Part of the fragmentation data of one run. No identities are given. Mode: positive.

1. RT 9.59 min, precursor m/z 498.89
[290.967, 78]
[353.278, 123]
[367.277, 67]
[379.360, 55]
[380.690, 92]
[382.133, 49]
[382.871, 106]
[438.276, 67]
[440.087, 82]
[440.963, 185]
[442.059, 72]
[443.270, 50]
[449.386, 629]
[450.395, 59]
[452.414, 60]
[453.267, 127]
[454.350, 136]
[455.343, 67]
[461.171, 62]
[462.259, 162]
[463.118, 159]
[466.235, 62]
[467.418, 999]
[468.495, 72]
[470.675, 58]
[480.378, 335]
[481.360, 187]
[489.322, 79]

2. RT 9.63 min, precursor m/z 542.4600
[229.203, 58]
[275.328, 70]
[352.985, 63]
[367.380, 71]
[379.271, 68]
[381.233, 40]
[387.362, 42]
[395.289, 165]
[409.367, 84]
[411.450, 50]
[424.156, 60]
[424.899, 127]
[425.936, 74]
[426.853, 273]
[429.248, 70]
[453.906, 41]
[457.025, 49]
[481.292, 59]
[483.560, 148]
[484.747, 339]
[497.469, 79]
[501.944, 42]
[505.427, 103]
[506.115, 120]
[509.552, 133]
[514.404, 40]
[523.482, 999]
[524.468, 248]

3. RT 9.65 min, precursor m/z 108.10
[53.030, 57]
[79.992, 999]
[81.050, 65]
[82.113, 333]
[86.119, 195]
[91.928, 95]

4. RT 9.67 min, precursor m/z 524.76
[368.983, 114]
[379.199, 114]
[405.793, 199]
[406.732, 111]
[407.754, 173]
[408.869, 392]
[438.797, 239]
[444.322, 110]
[445.373, 169]
[463.524, 163]
[465.026, 175]
[466.092, 232]
[467.062, 366]
[478.582, 196]
[480.343, 210]
[481.445, 218]
[486.004, 130]
[487.107, 146]
[488.217, 647]
[489.262, 326]
[492.587, 119]
[493.480, 146]
[494.712, 215]
[505.773, 290]
[506.449, 999]
[507.460, 312]
[515.035, 214]
[515.946, 148]

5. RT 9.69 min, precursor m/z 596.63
[433.367, 69]
[449.479, 161]
[450.514, 60]
[463.472, 63]
[469.485, 91]
[478.824, 68]
[509.421, 115]
[510.434, 50]
[515.519, 44]
[521.499, 38]
[536.502, 68]
[537.465, 59]
[538.656, 133]
[546.593, 47]
[549.419, 126]
[551.446, 120]
[557.196, 39]
[558.590, 41]
[559.696, 73]
[560.606, 183]
[563.673, 187]
[564.497, 999]
[567.518, 48]
[573.514, 39]
[574.201, 42]
[577.562, 165]
[578.469, 95]
[587.396, 62]

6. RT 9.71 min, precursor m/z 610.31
[421.463, 167]
[433.439, 352]
[435.506, 208]
[462.413, 156]
[463.520, 999]
[477.478, 179]
[478.518, 460]
[494.067, 240]
[494.932, 136]
[529.408, 127]
[547.361, 236]
[549.573, 279]
[551.365, 246]
[551.974, 168]
[553.382, 130]
[560.650, 167]
[563.342, 833]
[564.373, 495]
[565.592, 210]
[566.480, 143]
[571.396, 202]
[573.356, 391]
[574.320, 242]
[577.373, 322]
[578.510, 900]
[591.477, 863]
[592.531, 336]
[600.732, 203]

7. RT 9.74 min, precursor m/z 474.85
[320.215, 85]
[351.340, 67]
[352.295, 155]
[353.314, 66]
[359.118, 82]
[365.443, 75]
[371.174, 66]
[383.094, 60]
[392.424, 145]
[394.406, 114]
[413.259, 68]
[415.188, 88]
[416.318, 229]
[417.009, 298]
[428.242, 106]
[429.124, 148]
[430.281, 179]
[431.456, 109]
[433.905, 61]
[436.897, 98]
[438.191, 411]
[439.230, 225]
[444.467, 87]
[446.541, 65]
[456.353, 999]
[457.535, 234]
[465.073, 106]
[465.735, 180]

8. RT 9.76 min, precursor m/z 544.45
[287.238, 79]
[397.349, 92]
[412.327, 41]
[415.364, 83]
[421.338, 100]
[423.430, 44]
[424.690, 50]
[426.855, 122]
[428.297, 75]
[429.103, 73]
[464.475, 104]
[483.362, 44]
[484.284, 103]
[485.272, 86]
[486.237, 158]
[486.883, 137]
[497.378, 77]
[498.477, 78]
[499.473, 278]
[500.457, 101]
[507.526, 117]
[508.402, 98]
[511.408, 81]
[515.402, 50]
[517.368, 61]
[525.374, 470]
[526.442, 999]
[527.371, 45]

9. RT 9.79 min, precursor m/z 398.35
[226.228, 116]
[255.027, 106]
[282.069, 148]
[283.234, 297]
[305.342, 159]
[312.299, 120]
[312.946, 226]
[323.239, 137]
[325.274, 124]
[338.659, 113]
[339.987, 309]
[341.083, 292]
[352.402, 112]
[354.292, 249]
[355.396, 153]
[359.994, 165]
[362.319, 999]
[367.337, 115]
[369.137, 142]
[370.088, 162]
[375.359, 167]
[378.047, 175]
[379.260, 967]
[380.281, 819]
[381.382, 133]
[383.416, 166]
[388.281, 666]
[389.017, 506]

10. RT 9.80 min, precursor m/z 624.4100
[435.505, 112]
[437.416, 143]
[454.461, 130]
[463.488, 114]
[477.487, 581]
[478.559, 263]
[491.435, 163]
[505.477, 128]
[521.438, 139]
[538.669, 206]
[543.418, 199]
[549.630, 107]
[551.595, 107]
[563.383, 176]
[564.526, 108]
[565.309, 251]
[566.079, 164]
[577.343, 769]
[579.666, 235]
[585.380, 168]
[586.075, 131]
[587.327, 276]
[588.105, 290]
[595.720, 117]
[600.370, 113]
[605.435, 999]
[606.484, 320]
[614.796, 150]

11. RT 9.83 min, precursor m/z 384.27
[167.059, 132]
[185.071, 459]
[211.203, 141]
[213.189, 131]
[227.099, 119]
[261.206, 545]
[267.094, 130]
[268.247, 132]
[279.150, 331]
[295.360, 192]
[307.304, 213]
[309.349, 223]
[317.060, 171]
[321.374, 133]
[326.242, 288]
[327.195, 480]
[335.358, 115]
[337.253, 367]
[338.178, 181]
[339.284, 263]
[340.291, 172]
[348.413, 235]
[351.261, 157]
[353.345, 131]
[355.352, 220]
[356.074, 112]
[365.325, 999]
[366.276, 579]

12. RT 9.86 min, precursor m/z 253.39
[84.934, 106]
[98.963, 35]
[131.098, 37]
[160.971, 56]
[179.070, 41]
[191.039, 101]
[192.247, 40]
[193.152, 57]
[195.235, 38]
[197.168, 38]
[205.129, 36]
[207.143, 670]
[208.166, 62]
[209.089, 157]
[211.185, 58]
[217.177, 65]
[221.118, 120]
[223.220, 58]
[225.053, 367]
[226.063, 34]
[227.071, 37]
[228.862, 38]
[233.280, 43]
[235.169, 644]
[236.225, 59]
[238.010, 999]
[239.085, 200]
[241.239, 69]

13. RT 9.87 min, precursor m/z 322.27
[105.012, 138]
[146.189, 115]
[171.119, 123]
[174.977, 165]
[190.209, 161]
[207.154, 115]
[209.222, 191]
[247.214, 134]
[250.227, 114]
[262.091, 242]
[263.103, 192]
[264.126, 143]
[275.177, 228]
[276.231, 400]
[277.296, 161]
[278.144, 392]
[279.217, 155]
[284.053, 358]
[286.117, 497]
[293.202, 210]
[294.040, 223]
[297.293, 170]
[303.317, 819]
[304.235, 999]
[306.242, 302]
[306.902, 116]
[313.355, 274]
[319.283, 169]

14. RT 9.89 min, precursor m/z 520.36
[382.869, 104]
[389.206, 92]
[404.224, 94]
[407.404, 159]
[433.270, 219]
[447.403, 96]
[455.312, 116]
[457.041, 355]
[459.322, 111]
[461.507, 190]
[462.341, 203]
[473.444, 257]
[475.414, 206]
[476.574, 111]
[481.258, 177]
[482.226, 136]
[483.410, 476]
[484.374, 199]
[487.270, 189]
[489.369, 97]
[491.320, 147]
[497.751, 130]
[501.352, 976]
[502.439, 734]
[503.450, 141]
[506.327, 999]
[507.034, 246]
[511.192, 112]

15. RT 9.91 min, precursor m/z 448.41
[201.954, 120]
[319.278, 103]
[323.317, 113]
[326.405, 138]
[332.178, 119]
[333.245, 135]
[351.425, 111]
[354.961, 104]
[380.451, 136]
[387.817, 169]
[390.084, 310]
[390.814, 171]
[401.406, 196]
[402.494, 222]
[403.445, 999]
[404.364, 239]
[410.164, 112]
[412.143, 438]
[415.798, 143]
[417.500, 343]
[419.443, 167]
[420.391, 463]
[424.939, 142]
[430.399, 907]
[431.194, 234]
[434.046, 102]
[438.708, 122]
[439.509, 132]

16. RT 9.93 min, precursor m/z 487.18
[254.945, 60]
[365.176, 416]
[366.786, 75]
[367.397, 86]
[368.863, 308]
[370.908, 412]
[382.918, 160]
[406.328, 73]
[411.391, 373]
[412.392, 105]
[426.823, 193]
[428.421, 62]
[429.027, 432]
[437.365, 108]
[440.186, 92]
[441.148, 85]
[442.318, 107]
[443.242, 127]
[449.119, 73]
[450.367, 149]
[451.199, 182]
[454.519, 134]
[455.373, 133]
[457.498, 71]
[459.415, 66]
[468.396, 999]
[469.369, 506]
[477.749, 89]

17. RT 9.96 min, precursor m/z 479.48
[221.191, 153]
[360.975, 158]
[363.202, 105]
[365.394, 257]
[381.266, 135]
[382.780, 101]
[389.388, 200]
[399.374, 164]
[405.278, 114]
[407.193, 150]
[419.065, 493]
[420.741, 999]
[421.487, 291]
[423.512, 105]
[431.402, 129]
[433.181, 365]
[434.411, 241]
[435.336, 435]
[441.069, 334]
[443.350, 534]
[446.764, 90]
[447.483, 197]
[449.207, 198]
[450.382, 237]
[451.337, 172]
[461.395, 806]
[462.375, 94]
[470.170, 259]

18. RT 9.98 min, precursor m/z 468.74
[336.280, 98]
[350.875, 110]
[351.999, 220]
[352.848, 141]
[362.756, 101]
[383.015, 180]
[396.401, 93]
[406.334, 117]
[407.479, 84]
[408.244, 89]
[409.002, 148]
[410.139, 255]
[410.963, 469]
[422.271, 196]
[424.185, 142]
[425.213, 102]
[430.309, 170]
[431.135, 93]
[432.157, 365]
[432.957, 351]
[433.698, 115]
[436.322, 223]
[440.456, 170]
[449.736, 135]
[450.429, 999]
[451.312, 406]
[453.439, 145]
[459.155, 131]

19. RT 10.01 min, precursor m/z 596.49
[347.348, 31]
[415.461, 61]
[433.486, 74]
[449.450, 176]
[450.475, 63]
[463.399, 64]
[464.427, 33]
[469.448, 91]
[478.235, 34]
[479.876, 33]
[509.359, 73]
[510.457, 31]
[521.134, 31]
[537.928, 81]
[538.784, 42]
[549.415, 134]
[551.444, 114]
[552.470, 37]
[557.718, 42]
[559.661, 100]
[560.504, 135]
[564.373, 999]
[573.490, 59]
[577.477, 238]
[578.405, 96]
[586.628, 35]

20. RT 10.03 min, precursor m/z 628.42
[432.437, 71]
[433.408, 95]
[439.320, 154]
[449.443, 112]
[450.404, 360]
[451.465, 428]
[465.415, 73]
[481.484, 63]
[505.558, 78]
[510.719, 78]
[511.768, 131]
[542.764, 82]
[553.408, 65]
[569.474, 916]
[570.482, 169]
[577.843, 106]
[578.532, 823]
[581.599, 160]
[582.860, 78]
[583.508, 89]
[591.270, 287]
[592.227, 166]
[595.404, 222]
[596.532, 999]
[597.508, 61]
[609.433, 378]
[610.539, 184]
[611.602, 96]

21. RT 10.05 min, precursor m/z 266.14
[133.937, 63]
[192.203, 32]
[200.952, 34]
[205.185, 30]
[206.056, 69]
[220.157, 62]
[224.156, 34]
[225.044, 36]
[230.151, 30]
[236.107, 42]
[238.114, 87]
[243.203, 31]
[243.887, 38]
[247.284, 36]
[248.181, 999]
[252.247, 301]
[257.169, 360]

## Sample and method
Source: Pseudoalteromonas sp. OT59 and Penicillium citrinum
Mass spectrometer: LTQ FT
Study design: Co-culture of the marine bacterium Pseudoalteromonas sp. OT59 with the fungus Penicillium citrinum, compared with each monoculture. MS/MS molecular networking is used to find metabolite classes such as alteramides, citrinin and citrinadins.
Preparation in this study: Crude extracts of monocultures and co-culture interface, LTQ FT mass spectrometer, MS/MS data-dependent acquisition; n-butanol extraction for interface sample.
Treatment: co-culture
Extract: n-butanol
Data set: Interaction between Pseudoalteromonas sp OT59 and Penicillium citrinum
Accession: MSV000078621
